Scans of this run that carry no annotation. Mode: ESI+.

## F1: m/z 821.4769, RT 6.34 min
271.1298, 999 / 270.1454, 864 / 384.2126, 752 / 383.2273, 688 / 469.2677, 482 / 468.2813, 401 / 268.1655, 272 / 142.0898, 177 / 353.2173, 169 / 257.1120, 137

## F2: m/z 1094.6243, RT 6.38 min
440.2478, 999 / 653.3564, 851 / 809.4454, 536 / 724.3973, 449 / 355.1951, 419 / 654.3634, 300 / 810.4505, 243 / 441.2500, 227 / 568.3032, 202 / 725.3961, 200

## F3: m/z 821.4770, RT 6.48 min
271.1287, 999 / 384.2118, 885 / 469.2644, 614 / 268.1654, 186 / 385.2144, 179 / 353.2168, 173 / 470.2678, 156 / 272.1319, 134 / 356.2163, 127 / 142.0896, 102

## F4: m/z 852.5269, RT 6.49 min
626.4246, 999 / 440.2496, 802 / 355.1970, 664 / 612.4086, 577 / 381.2492, 514 / 653.3626, 507 / 627.4274, 385 / 454.2657, 371 / 296.1963, 343 / 809.4538, 283

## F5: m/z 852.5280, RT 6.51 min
440.2480, 999 / 355.1954, 901 / 626.4233, 810 / 381.2483, 751 / 612.4086, 577 / 454.2657, 521 / 653.3599, 486 / 256.1292, 485 / 296.1962, 466 / 613.4108, 328

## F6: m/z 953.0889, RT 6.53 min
768.4992, 999 / 769.5019, 424 / 738.4155, 314 / 440.2491, 271 / 653.3615, 210 / 355.1973, 147 / 739.4160, 123 / 851.4989, 110 / 770.5061, 101 / 654.3640, 74

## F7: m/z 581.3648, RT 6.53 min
270.1450, 999 / 383.2271, 206 / 142.0897, 204 / 271.1476, 176 / 101.0767, 149 / 242.1507, 99 / 296.1958, 93 / 214.1553, 88 / 185.0943, 76 / 256.1300, 75

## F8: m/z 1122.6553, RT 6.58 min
454.2650, 999 / 681.3932, 747 / 837.4837, 353 / 752.4301, 312 / 682.3956, 307 / 355.1966, 286 / 455.2677, 245 / 838.4863, 167 / 582.3237, 165 / 753.4354, 123

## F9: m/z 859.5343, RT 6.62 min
626.4218, 999 / 454.2649, 937 / 355.1972, 657 / 667.3763, 539 / 381.2487, 447 / 627.4254, 386 / 509.3076, 273 / 256.1284, 268 / 296.1962, 252 / 440.2486, 249

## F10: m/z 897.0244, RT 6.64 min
897.0265, 999 / 467.3121, 663 / 449.3015, 369 / 468.3121, 314 / 648.4070, 281 / 454.2659, 249 / 649.4100, 193 / 894.0250, 175 / 894.5169, 169 / 681.3986, 160

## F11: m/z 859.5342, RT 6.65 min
440.2509, 999 / 626.4205, 929 / 454.2661, 874 / 355.1969, 680 / 612.4101, 626 / 381.2465, 524 / 640.4345, 509 / 256.1292, 481 / 667.3743, 470 / 184.0752, 430

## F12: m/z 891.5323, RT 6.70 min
454.2648, 999 / 660.4059, 650 / 681.3932, 634 / 369.2117, 449 / 648.4049, 396 / 381.2490, 304 / 682.3934, 298 / 455.2669, 249 / 296.1962, 247 / 837.4831, 224

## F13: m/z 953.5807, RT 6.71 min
769.4833, 999 / 770.4863, 439 / 738.4161, 354 / 440.2491, 329 / 653.3614, 271 / 355.1960, 191 / 739.4173, 142 / 851.4984, 116 / 771.4881, 109 / 282.1813, 96

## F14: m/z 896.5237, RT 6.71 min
896.5236, 999 / 454.2652, 619 / 648.4068, 449 / 681.3918, 400 / 184.0749, 277 / 894.0090, 268 / 369.2134, 256 / 468.2771, 201 / 894.5173, 195 / 270.1445, 193

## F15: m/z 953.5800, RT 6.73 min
769.4811, 999 / 440.2481, 419 / 770.4833, 410 / 653.3591, 325 / 738.4167, 322 / 355.1967, 262 / 395.2649, 168 / 282.1827, 162 / 771.4854, 140 / 851.5067, 113

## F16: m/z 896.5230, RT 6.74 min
896.5240, 999 / 468.2823, 495 / 369.2127, 384 / 184.0770, 289 / 648.4100, 285 / 634.3882, 223 / 894.0183, 216 / 469.2803, 181 / 681.3857, 180 / 381.2462, 160

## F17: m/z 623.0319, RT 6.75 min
540.0058, 999 / 623.0327, 804 / 558.0162, 355 / 477.9886, 354 / 393.9706, 246 / 475.9924, 224 / 455.9877, 202 / 296.1968, 197 / 413.9749, 165 / 415.9724, 155

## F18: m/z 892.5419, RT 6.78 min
648.4028, 999 / 468.2799, 826 / 512.3080, 517 / 695.4081, 499 / 649.4066, 470 / 369.2130, 403 / 296.1956, 354 / 454.2612, 349 / 469.2848, 266 / 184.0751, 230

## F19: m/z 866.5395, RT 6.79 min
454.2647, 999 / 626.4242, 957 / 369.2110, 539 / 440.2484, 504 / 381.2505, 461 / 681.3917, 433 / 256.1310, 425 / 355.1968, 367 / 667.3774, 320 / 296.1975, 305

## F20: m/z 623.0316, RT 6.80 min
540.0059, 999 / 623.0312, 970 / 477.9889, 387 / 558.0158, 339 / 475.9926, 244 / 455.9870, 198 / 393.9694, 198 / 413.9759, 163 / 415.9709, 144 / 541.0095, 127

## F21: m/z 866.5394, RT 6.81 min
626.4233, 999 / 454.2654, 926 / 468.2799, 679 / 381.2464, 664 / 355.1966, 570 / 369.2151, 523 / 681.3920, 519 / 184.0744, 413 / 296.1978, 380 / 455.2637, 354

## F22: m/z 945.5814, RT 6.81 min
769.4836, 999 / 770.4850, 347 / 440.2520, 313 / 738.4168, 287 / 653.3579, 193 / 355.1926, 192 / 851.5026, 161 / 282.1775, 151 / 395.2680, 147 / 441.2497, 141

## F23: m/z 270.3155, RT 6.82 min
270.3140, 999 / 148.0893, 122 / 173.1351, 97 / 95.0539, 68 / 241.1372, 62 / 192.0364, 57 / 109.0652, 55 / 121.0687, 55 / 130.1583, 55 / 199.0656, 55

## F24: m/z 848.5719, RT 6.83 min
184.0750, 999 / 848.5746, 772 / 602.4269, 316 / 185.0801, 71 / 603.4199, 67 / 788.5608, 61 / 789.5539, 46 / 369.2155, 41 / 595.4727, 38 / 440.2520, 33

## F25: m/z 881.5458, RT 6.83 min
468.2812, 999 / 626.4240, 778 / 369.2123, 598 / 695.4103, 454 / 381.2494, 318 / 627.4255, 305 / 454.2656, 286 / 469.2837, 253 / 270.1442, 227 / 184.0763, 225

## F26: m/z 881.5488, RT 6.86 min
468.2802, 999 / 626.4216, 739 / 369.2122, 591 / 695.4070, 426 / 627.4255, 268 / 469.2834, 257 / 270.1447, 245 / 381.2487, 242 / 442.2649, 167 / 696.4103, 160

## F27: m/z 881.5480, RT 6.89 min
468.2799, 999 / 626.4236, 801 / 369.2117, 470 / 695.4089, 416 / 454.2639, 367 / 270.1469, 307 / 381.2484, 303 / 469.2828, 300 / 640.4390, 272 / 627.4258, 268

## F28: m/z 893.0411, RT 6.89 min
468.2797, 999 / 648.4053, 936 / 454.2646, 832 / 369.2081, 740 / 270.1470, 690 / 695.4100, 632 / 662.4223, 546 / 649.4042, 517 / 626.4236, 421 / 383.2286, 392

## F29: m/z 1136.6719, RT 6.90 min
468.2803, 999 / 695.4023, 449 / 851.4991, 405 / 766.4497, 366 / 696.4116, 300 / 469.2833, 280 / 767.4425, 272 / 369.2135, 198 / 370.2105, 169 / 681.4062, 165

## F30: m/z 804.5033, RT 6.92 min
595.4684, 999 / 180.1396, 704 / 596.4763, 616 / 261.2192, 574 / 184.0728, 569 / 352.1503, 433 / 335.2547, 429 / 317.2414, 419 / 489.3613, 349 / 135.1208, 347

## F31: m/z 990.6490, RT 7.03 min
990.6507, 999 / 744.5025, 53 / 745.5106, 23 / 931.6306, 18 / 930.6348, 18 / 519.2556, 14 / 355.2479, 9 / 988.6486, 8 / 368.2609, 8 / 519.2870, 7

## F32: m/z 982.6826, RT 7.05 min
368.2531, 999 / 467.3215, 815 / 524.3436, 710 / 340.2596, 321 / 468.3250, 286 / 369.2568, 258 / 525.3483, 210 / 346.2566, 171 / 255.1710, 170 / 637.4285, 165

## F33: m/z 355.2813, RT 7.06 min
355.2815, 999 / 336.3572, 52 / 107.0934, 28 / 184.0774, 25 / 337.3611, 22 / 303.1967, 18 / 161.1008, 16 / 117.0781, 14 / 338.3864, 14 / 121.0655, 13

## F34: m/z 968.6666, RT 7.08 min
510.3280, 999 / 368.2541, 993 / 453.3061, 939 / 340.2588, 325 / 511.3321, 271 / 623.4103, 254 / 454.3094, 238 / 369.2562, 213 / 255.1703, 188 / 346.2590, 167

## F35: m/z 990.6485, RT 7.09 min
990.6495, 999 / 744.5027, 69 / 745.5001, 25 / 930.6125, 10 / 988.6396, 9 / 511.3402, 8 / 453.3003, 8 / 746.5054, 6 / 454.3051, 6 / 519.3177, 6

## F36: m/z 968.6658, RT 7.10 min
453.3057, 999 / 510.3286, 739 / 368.2532, 692 / 354.2350, 327 / 454.3104, 274 / 511.3286, 227 / 340.2612, 214 / 623.4121, 198 / 255.1701, 151 / 270.2194, 129

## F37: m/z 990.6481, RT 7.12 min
990.6493, 999 / 744.5013, 55 / 745.5063, 36 / 515.3300, 14 / 931.6317, 12 / 930.6245, 11 / 988.6277, 10 / 199.1498, 9 / 512.3326, 8 / 253.1557, 8

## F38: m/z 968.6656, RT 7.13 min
453.3062, 999 / 354.2408, 877 / 510.3276, 774 / 454.3054, 349 / 368.2519, 280 / 326.2470, 247 / 241.1541, 227 / 511.3320, 196 / 346.2513, 194 / 270.2148, 168

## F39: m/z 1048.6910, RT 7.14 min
1048.6906, 999 / 758.5109, 72 / 759.5278, 33 / 944.6672, 23 / 369.2117, 20 / 355.1971, 19 / 945.6453, 16 / 131.0907, 14 / 455.2491, 12 / 1046.6604, 11

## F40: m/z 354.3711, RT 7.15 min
338.3770, 999 / 296.3300, 870 / 354.3745, 170 / 297.3325, 115 / 339.3804, 105 / 100.1207, 45 / 352.3650, 39 / 298.3368, 34 / 184.0758, 19 / 284.3291, 17

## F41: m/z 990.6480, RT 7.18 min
990.6481, 999 / 744.5009, 53 / 745.5039, 25 / 930.6264, 14 / 931.6279, 9 / 746.5002, 7

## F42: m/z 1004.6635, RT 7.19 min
1004.6647, 999 / 758.5178, 55 / 759.5182, 24 / 1002.6508, 23 / 944.6421, 20 / 945.6438, 15 / 760.5203, 7 / 946.6482, 5

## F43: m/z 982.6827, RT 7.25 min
368.2533, 999 / 467.3205, 862 / 524.3410, 702 / 340.2578, 333 / 255.1715, 255 / 468.3229, 231 / 369.2569, 206 / 270.2190, 193 / 637.4249, 167 / 525.3455, 165

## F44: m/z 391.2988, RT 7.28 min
227.1410, 999 / 247.1497, 702 / 209.1351, 624 / 221.1331, 481 / 157.1047, 389 / 249.1628, 341 / 239.1409, 339 / 321.2190, 299 / 373.2872, 279 / 303.2126, 278

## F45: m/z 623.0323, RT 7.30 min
540.0065, 999 / 623.0323, 969 / 477.9895, 384 / 558.0171, 337 / 475.9930, 230 / 393.9702, 230 / 455.9872, 186 / 413.9776, 143 / 415.9727, 130 / 541.0087, 122

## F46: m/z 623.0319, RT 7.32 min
540.0056, 999 / 623.0319, 920 / 477.9889, 424 / 558.0164, 342 / 475.9939, 251 / 393.9698, 240 / 455.9875, 203 / 413.9762, 153 / 541.0079, 142 / 415.9726, 121

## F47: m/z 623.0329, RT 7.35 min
623.0312, 999 / 540.0057, 981 / 477.9889, 395 / 558.0158, 314 / 475.9936, 223 / 393.9688, 204 / 455.9878, 198 / 541.0086, 139 / 415.9708, 130 / 413.9766, 111

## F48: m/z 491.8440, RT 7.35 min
270.2178, 999 / 369.2848, 380 / 184.1347, 360 / 255.1695, 260 / 127.1150, 193 / 213.1963, 172 / 271.2201, 161 / 156.1432, 157 / 143.1217, 145 / 482.3654, 142

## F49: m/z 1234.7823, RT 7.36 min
1234.7866, 999 / 1190.7957, 151 / 1191.8018, 96 / 758.5181, 49 / 524.3447, 46 / 1192.8090, 35 / 455.2492, 31 / 468.3290, 28 / 638.4352, 27 / 637.4366, 25

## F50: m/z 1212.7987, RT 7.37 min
524.3448, 999 / 467.3226, 973 / 368.2521, 817 / 637.4288, 565 / 576.3720, 559 / 525.3440, 329 / 746.4792, 317 / 577.3774, 282 / 270.2169, 256 / 468.3238, 223

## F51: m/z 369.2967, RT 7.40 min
369.2960, 999 / 282.3148, 56 / 296.3292, 30 / 353.3982, 27 / 352.3972, 25 / 284.3285, 21 / 310.3492, 20 / 136.1165, 19 / 153.1332, 19 / 193.0482, 18

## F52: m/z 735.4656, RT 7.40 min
184.0746, 999 / 447.2342, 399 / 451.3168, 189 / 461.2535, 184 / 607.3467, 181 / 185.0781, 179 / 452.3181, 172 / 573.3402, 157 / 207.1003, 155 / 647.3793, 146

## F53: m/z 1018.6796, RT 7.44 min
1018.6801, 999 / 772.5256, 45 / 773.5386, 28 / 440.2520, 20 / 184.0747, 19 / 467.3212, 17 / 744.5037, 15 / 958.6752, 15 / 191.1092, 11 / 539.3577, 11

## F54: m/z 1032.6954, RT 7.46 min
1032.7017, 999 / 758.5181, 129 / 1030.6829, 84 / 553.2574, 69 / 759.5120, 67 / 454.2651, 49 / 554.2570, 49 / 440.2468, 48 / 184.0736, 47 / 944.6376, 31

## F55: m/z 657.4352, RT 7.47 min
267.1219, 999 / 323.1846, 715 / 219.1748, 276 / 415.1728, 229 / 324.1895, 192 / 163.1145, 179 / 268.1254, 162 / 471.2345, 151 / 416.1788, 102 / 107.0524, 97

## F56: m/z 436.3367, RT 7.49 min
436.3377, 999 / 280.1884, 103 / 135.1248, 52 / 185.1308, 36 / 248.1615, 36 / 207.1875, 34 / 203.1770, 31 / 215.1748, 28 / 189.1608, 27 / 119.0893, 24

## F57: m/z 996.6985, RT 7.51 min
368.2534, 999 / 510.3279, 759 / 453.3066, 735 / 467.3230, 330 / 340.2599, 317 / 511.3325, 311 / 369.2579, 237 / 255.1717, 227 / 623.4136, 212 / 374.2896, 193

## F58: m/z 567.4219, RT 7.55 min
567.4250, 999 / 564.6434, 152 / 565.6334, 99 / 368.3497, 89 / 109.1082, 83 / 184.0739, 55 / 280.1470, 44 / 282.2730, 43 / 299.2043, 39 / 564.5743, 36

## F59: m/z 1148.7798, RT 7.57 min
1148.7803, 999 / 758.5192, 36 / 593.2733, 14 / 759.5082, 11 / 944.6592, 10 / 760.5181, 9 / 671.4590, 7 / 1146.7706, 7 / 594.2695, 6 / 597.3499, 6

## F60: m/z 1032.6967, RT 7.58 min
1032.6986, 999 / 593.2797, 223 / 1030.6915, 114 / 758.5186, 88 / 944.6447, 50 / 759.5180, 45 / 594.2704, 41 / 945.6390, 40 / 296.2013, 39 / 184.0763, 38

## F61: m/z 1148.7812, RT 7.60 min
1148.7827, 999 / 1146.7632, 292 / 758.5227, 68 / 368.2560, 44 / 184.0727, 27 / 809.5789, 27 / 759.5094, 26 / 944.6491, 25 / 593.2822, 24 / 231.1406, 21

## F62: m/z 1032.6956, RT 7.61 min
1032.6958, 999 / 758.5145, 45 / 1030.6801, 28 / 759.5206, 20 / 944.6417, 10 / 467.3226, 7 / 593.2792, 6 / 468.3212, 5

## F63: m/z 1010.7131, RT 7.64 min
368.2533, 999 / 467.3206, 931 / 524.3433, 754 / 340.2579, 288 / 468.3246, 256 / 525.3466, 243 / 369.2570, 224 / 637.4269, 219 / 255.1720, 171 / 270.2164, 166

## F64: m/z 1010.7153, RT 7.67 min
368.2517, 999 / 524.3436, 705 / 467.3228, 582 / 340.2586, 292 / 255.1704, 241 / 369.2542, 238 / 468.3259, 226 / 525.3433, 208 / 637.4261, 181 / 374.2881, 176

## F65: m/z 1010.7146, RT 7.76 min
467.3210, 999 / 368.2530, 941 / 524.3426, 678 / 340.2594, 332 / 270.2174, 267 / 468.3246, 262 / 255.1698, 217 / 525.3431, 205 / 369.2571, 200 / 637.4294, 164

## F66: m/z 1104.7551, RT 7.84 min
1104.7544, 999 / 758.5159, 78 / 759.5139, 23 / 760.5261, 12 / 944.6428, 11 / 1102.7565, 9 / 945.6498, 8 / 667.3722, 8 / 355.1905, 7 / 368.2456, 7

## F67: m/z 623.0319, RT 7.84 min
623.0317, 999 / 540.0058, 963 / 477.9890, 332 / 558.0170, 298 / 475.9956, 207 / 393.9701, 194 / 455.9857, 188 / 415.9714, 129 / 413.9768, 129 / 541.0104, 118

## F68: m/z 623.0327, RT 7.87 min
623.0309, 999 / 540.0060, 996 / 477.9891, 348 / 558.0174, 332 / 475.9951, 250 / 393.9704, 209 / 455.9870, 200 / 413.9766, 145 / 541.0084, 134 / 415.9731, 124

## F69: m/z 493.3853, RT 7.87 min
493.3845, 999 / 452.3209, 87 / 451.3199, 60 / 195.1195, 48 / 355.2231, 45 / 111.0861, 36 / 159.1236, 35 / 121.0674, 31 / 135.0493, 30 / 477.3305, 30

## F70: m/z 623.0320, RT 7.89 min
540.0052, 999 / 623.0304, 887 / 477.9874, 350 / 558.0161, 308 / 393.9685, 233 / 475.9935, 204 / 455.9860, 172 / 413.9756, 147 / 415.9707, 143 / 331.9524, 125

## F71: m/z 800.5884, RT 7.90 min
184.0749, 999 / 474.3785, 254 / 236.1495, 160 / 640.4777, 125 / 748.5732, 97 / 475.3786, 88 / 732.5735, 76 / 638.4950, 58 / 185.0797, 56 / 456.3641, 56

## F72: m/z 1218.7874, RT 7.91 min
1218.7889, 999 / 744.4976, 91 / 510.3340, 30 / 745.5052, 28 / 455.2561, 23 / 184.0750, 21 / 574.3895, 20 / 453.3021, 17 / 972.6292, 17 / 370.2083, 15

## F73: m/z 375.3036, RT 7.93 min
375.3024, 999 / 250.1715, 934 / 249.1642, 821 / 251.1778, 525 / 235.1478, 499 / 209.1332, 421 / 223.1482, 357 / 195.1183, 312 / 157.1042, 219 / 211.1490, 190

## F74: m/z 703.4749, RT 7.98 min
615.3850, 999 / 335.2168, 712 / 463.2643, 683 / 223.1296, 682 / 597.3756, 638 / 527.2965, 622 / 391.2433, 573 / 303.1562, 562 / 211.0595, 500 / 351.1786, 384

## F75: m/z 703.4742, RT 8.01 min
487.2671, 999 / 547.4720, 590 / 463.2663, 523 / 575.3525, 438 / 488.2730, 348 / 207.1004, 338 / 615.3877, 292 / 557.3459, 200 / 446.2622, 184 / 184.0731, 183

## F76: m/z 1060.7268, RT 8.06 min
1060.7249, 999 / 611.3562, 130 / 755.4713, 118 / 199.1451, 107 / 653.3500, 93 / 193.1228, 91 / 759.5164, 89 / 1056.6368, 89 / 553.3281, 88 / 485.2940, 86

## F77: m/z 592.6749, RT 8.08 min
592.6725, 999 / 177.0584, 33 / 590.6725, 16 / 95.0936, 16 / 340.3918, 15 / 282.2796, 13 / 300.2869, 13 / 284.3299, 13 / 149.1327, 12 / 315.1923, 12

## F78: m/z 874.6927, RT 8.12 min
377.3184, 999 / 378.3223, 279 / 451.3161, 223 / 395.3277, 86 / 191.1083, 69 / 159.1193, 51 / 393.3154, 47 / 429.3366, 45 / 379.3259, 36 / 411.3208, 33

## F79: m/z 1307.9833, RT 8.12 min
451.3167, 999 / 452.3199, 291 / 469.3274, 244 / 470.3292, 69 / 879.6463, 53 / 453.3231, 48 / 880.6501, 31 / 881.6568, 12 / 471.3328, 11

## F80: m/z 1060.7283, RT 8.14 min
1060.7262, 999 / 973.5814, 252 / 974.6009, 81 / 629.3685, 81 / 333.2095, 69 / 557.3533, 68 / 758.5159, 67 / 813.4742, 67 / 901.5591, 65 / 643.3734, 64

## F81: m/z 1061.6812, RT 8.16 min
1061.6766, 999 / 973.5875, 564 / 974.5989, 238 / 813.4794, 218 / 901.5662, 206 / 589.3333, 143 / 333.2041, 131 / 629.3642, 131 / 755.4614, 127 / 902.5703, 126

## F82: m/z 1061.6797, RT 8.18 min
973.5853, 999 / 974.5924, 626 / 901.5607, 536 / 715.4392, 507 / 629.3583, 476 / 741.4552, 459 / 571.3359, 424 / 587.3561, 416 / 589.3434, 416 / 902.5731, 396

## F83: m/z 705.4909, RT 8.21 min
487.2662, 999 / 463.2659, 830 / 617.4040, 655 / 575.3552, 455 / 223.1326, 411 / 618.4060, 326 / 211.0603, 322 / 184.0749, 303 / 335.2190, 295 / 464.2726, 252

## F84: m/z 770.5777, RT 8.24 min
280.2636, 999 / 184.0759, 590 / 572.5041, 346 / 263.2385, 200 / 275.2365, 195 / 292.2640, 184 / 281.2677, 183 / 274.2533, 159 / 554.4980, 124 / 257.2253, 120

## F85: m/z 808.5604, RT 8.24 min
808.5594, 999 / 201.0391, 913 / 203.0549, 695 / 346.2720, 661 / 416.3110, 599 / 184.0752, 439 / 580.3412, 332 / 312.1187, 323 / 609.3847, 300 / 790.5426, 277

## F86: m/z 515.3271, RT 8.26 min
403.2020, 999 / 347.1401, 770 / 291.0782, 535 / 348.1448, 316 / 459.2693, 173 / 404.2112, 121 / 177.0957, 106 / 515.3334, 100 / 197.0399, 94 / 385.1848, 81

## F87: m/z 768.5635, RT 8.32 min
184.0761, 999 / 418.3305, 943 / 280.2625, 879 / 263.2360, 688 / 138.0950, 492 / 290.2492, 451 / 570.4885, 342 / 436.3374, 340 / 273.2221, 287 / 419.3294, 283

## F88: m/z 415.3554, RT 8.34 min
415.3558, 999 / 397.3439, 422 / 157.1033, 256 / 175.1134, 247 / 131.0894, 217 / 213.1635, 173 / 159.1195, 170 / 379.3321, 169 / 95.0925, 148 / 173.1347, 138

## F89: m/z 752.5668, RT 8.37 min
275.2363, 999 / 274.2528, 896 / 257.2256, 680 / 554.4903, 631 / 280.2628, 521 / 292.2626, 441 / 575.4998, 360 / 245.2253, 330 / 145.1039, 313 / 159.1188, 282

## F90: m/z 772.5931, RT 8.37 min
184.0755, 999 / 300.2890, 361 / 275.2369, 236 / 292.2629, 199 / 574.5187, 148 / 274.2522, 143 / 280.2634, 113 / 257.2273, 97 / 282.2762, 79 / 310.2750, 75

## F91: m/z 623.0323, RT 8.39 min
623.0320, 999 / 540.0060, 995 / 477.9898, 402 / 558.0161, 299 / 393.9705, 244 / 475.9923, 236 / 455.9860, 202 / 413.9768, 135 / 415.9726, 133 / 331.9531, 111

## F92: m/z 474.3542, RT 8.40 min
474.3560, 999 / 361.1947, 515 / 362.2312, 399 / 305.1304, 258 / 362.1980, 225 / 249.0667, 140 / 250.1043, 111 / 363.2342, 88 / 417.2554, 68 / 418.2604, 50

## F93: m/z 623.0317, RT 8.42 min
623.0320, 999 / 540.0052, 901 / 558.0178, 352 / 477.9900, 345 / 475.9926, 205 / 393.9705, 199 / 455.9868, 183 / 413.9772, 138 / 541.0093, 117 / 331.9529, 113

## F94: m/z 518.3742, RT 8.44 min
361.1924, 999 / 417.2544, 292 / 305.1305, 272 / 362.1942, 194 / 473.3186, 96 / 418.2601, 93 / 249.0678, 62 / 306.1314, 37 / 474.3246, 29 / 363.1968, 18

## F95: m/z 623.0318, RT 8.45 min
540.0060, 999 / 623.0316, 951 / 477.9894, 384 / 558.0169, 323 / 475.9928, 217 / 455.9875, 202 / 393.9695, 194 / 413.9759, 133 / 415.9716, 131 / 541.0085, 102

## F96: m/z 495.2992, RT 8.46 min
495.2979, 999 / 268.3012, 89 / 219.2213, 56 / 109.1020, 51 / 147.1229, 49 / 493.5334, 42 / 251.1187, 41 / 183.1555, 40 / 219.1025, 36 / 242.2943, 36

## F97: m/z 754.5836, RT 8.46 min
274.2532, 999 / 275.2383, 774 / 257.2267, 517 / 245.2268, 470 / 576.5065, 401 / 184.0740, 315 / 292.2642, 302 / 575.4976, 278 / 300.2879, 230 / 556.5126, 226

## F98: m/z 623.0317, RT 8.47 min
540.0056, 999 / 623.0322, 907 / 477.9890, 380 / 558.0168, 307 / 475.9931, 260 / 393.9688, 219 / 455.9863, 200 / 413.9752, 158 / 415.9726, 149 / 331.9524, 135

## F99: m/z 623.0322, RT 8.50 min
623.0324, 999 / 540.0068, 955 / 477.9895, 365 / 558.0172, 303 / 475.9937, 240 / 393.9692, 229 / 455.9873, 185 / 415.9719, 136 / 413.9756, 128 / 331.9540, 123

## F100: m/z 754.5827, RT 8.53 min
576.5072, 999 / 184.0752, 747 / 275.2403, 652 / 274.2544, 572 / 575.4973, 502 / 245.2245, 440 / 577.5126, 377 / 257.2277, 360 / 164.0112, 354 / 468.3757, 294

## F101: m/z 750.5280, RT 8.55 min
575.5006, 999 / 467.3734, 346 / 576.5049, 293 / 313.2725, 256 / 109.1064, 193 / 239.2375, 164 / 352.1512, 142 / 606.5474, 122 / 95.0922, 121 / 180.1415, 114

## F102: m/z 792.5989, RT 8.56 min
184.0754, 999 / 774.5910, 520 / 498.3787, 502 / 236.1498, 451 / 512.3571, 392 / 758.5931, 340 / 775.5857, 285 / 759.5994, 261 / 185.0796, 238 / 496.3652, 172

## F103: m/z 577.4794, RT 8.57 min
577.4798, 999 / 493.4210, 107 / 494.4256, 30 / 223.1469, 11 / 495.4202, 8 / 575.4266, 6 / 465.2436, 5 / 177.0876, 5

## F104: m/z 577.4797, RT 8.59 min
577.4813, 999 / 493.4202, 110 / 494.4273, 52 / 161.1383, 23 / 575.4034, 21 / 127.0775, 18 / 251.1924, 17 / 277.2149, 15 / 179.1477, 14 / 300.3359, 14

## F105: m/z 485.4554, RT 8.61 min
375.2069, 999 / 319.1455, 774 / 263.0814, 280 / 135.1206, 249 / 219.2116, 212 / 237.2205, 202 / 376.2090, 145 / 149.1350, 106 / 431.2647, 103 / 320.1461, 101

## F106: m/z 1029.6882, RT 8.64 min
941.5990, 999 / 1029.6907, 773 / 942.6064, 703 / 781.4882, 351 / 629.3665, 333 / 923.5967, 281 / 669.3904, 257 / 853.5118, 250 / 755.4880, 235 / 943.6074, 203

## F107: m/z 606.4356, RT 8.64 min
322.1643, 999 / 147.0475, 856 / 276.1598, 393 / 323.1667, 225 / 434.2914, 193 / 304.1537, 161 / 148.0515, 115 / 192.0660, 107 / 277.1633, 103 / 258.1509, 70

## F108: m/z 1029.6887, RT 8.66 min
1029.6951, 999 / 941.5968, 643 / 942.6039, 428 / 335.2164, 327 / 781.4923, 317 / 629.3632, 301 / 699.4531, 276 / 557.3423, 267 / 755.4809, 261 / 669.4042, 244

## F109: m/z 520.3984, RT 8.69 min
250.1447, 999 / 520.3973, 357 / 191.1095, 276 / 278.1397, 248 / 296.1471, 220 / 251.1499, 139 / 232.1343, 132 / 408.2755, 126 / 190.1257, 124 / 149.1004, 119

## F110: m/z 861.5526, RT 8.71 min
415.1741, 999 / 471.2361, 976 / 527.2986, 851 / 416.1785, 295 / 528.3046, 293 / 472.2383, 205 / 563.2275, 181 / 675.3525, 140 / 163.1153, 126 / 581.2355, 117

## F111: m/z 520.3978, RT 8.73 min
250.1435, 999 / 191.1081, 266 / 296.1488, 192 / 520.3960, 186 / 278.1380, 171 / 232.1344, 155 / 251.1482, 123 / 408.2735, 116 / 190.1251, 113 / 149.0985, 110

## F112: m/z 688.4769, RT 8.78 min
688.4767, 999 / 308.1482, 257 / 628.4539, 257 / 686.4662, 143 / 516.3262, 94 / 290.1402, 93 / 576.3493, 91 / 280.1604, 71 / 629.4573, 63 / 244.1349, 52

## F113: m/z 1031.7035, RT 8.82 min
1031.6974, 999 / 943.6109, 574 / 944.6136, 481 / 783.5045, 257 / 335.2214, 240 / 589.3369, 204 / 571.3549, 188 / 440.2448, 185 / 587.3505, 181 / 945.6309, 178

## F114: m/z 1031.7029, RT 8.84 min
1031.7006, 999 / 943.6097, 471 / 741.4715, 430 / 755.4772, 388 / 723.4435, 335 / 944.6241, 314 / 589.3287, 277 / 333.2079, 267 / 683.4426, 242 / 629.3666, 236

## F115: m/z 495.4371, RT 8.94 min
495.4340, 999 / 268.2976, 91 / 354.8090, 73 / 426.8012, 58 / 165.1629, 54 / 242.2864, 53 / 269.3079, 50 / 384.2630, 50 / 277.1413, 49 / 124.1292, 49

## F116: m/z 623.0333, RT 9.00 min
623.0338, 999 / 540.0070, 884 / 477.9910, 354 / 558.0176, 272 / 475.9938, 199 / 393.9710, 180 / 455.9869, 178 / 413.9761, 128 / 415.9717, 123 / 541.0096, 114

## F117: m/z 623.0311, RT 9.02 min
623.0329, 999 / 540.0067, 946 / 477.9896, 326 / 558.0170, 281 / 475.9936, 208 / 393.9702, 192 / 455.9891, 165 / 541.0096, 121 / 413.9769, 114 / 415.9743, 104

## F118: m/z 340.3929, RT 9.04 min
340.3922, 999 / 338.3405, 132 / 282.3151, 15 / 320.3281, 14 / 321.3366, 10 / 110.1026, 8 / 270.2828, 7 / 95.0910, 5

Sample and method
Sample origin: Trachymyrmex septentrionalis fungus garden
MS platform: maXis
Study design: Fungus gardens of the fungus-growing ant Trachymyrmex septentrionalis were treated with Trichoderma sp. JKS1884 or PBS control or left untreated (dry), with or without ants. Fungus garden and ant extracts were sampled at day 0, 2 and 4 to follow metabolite changes during colonization.
Sample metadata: extract: dichloromethane:methanol 2:1; material: fungus garden; time: day 4; treatment: Trichoderma sp. JKS1884
Data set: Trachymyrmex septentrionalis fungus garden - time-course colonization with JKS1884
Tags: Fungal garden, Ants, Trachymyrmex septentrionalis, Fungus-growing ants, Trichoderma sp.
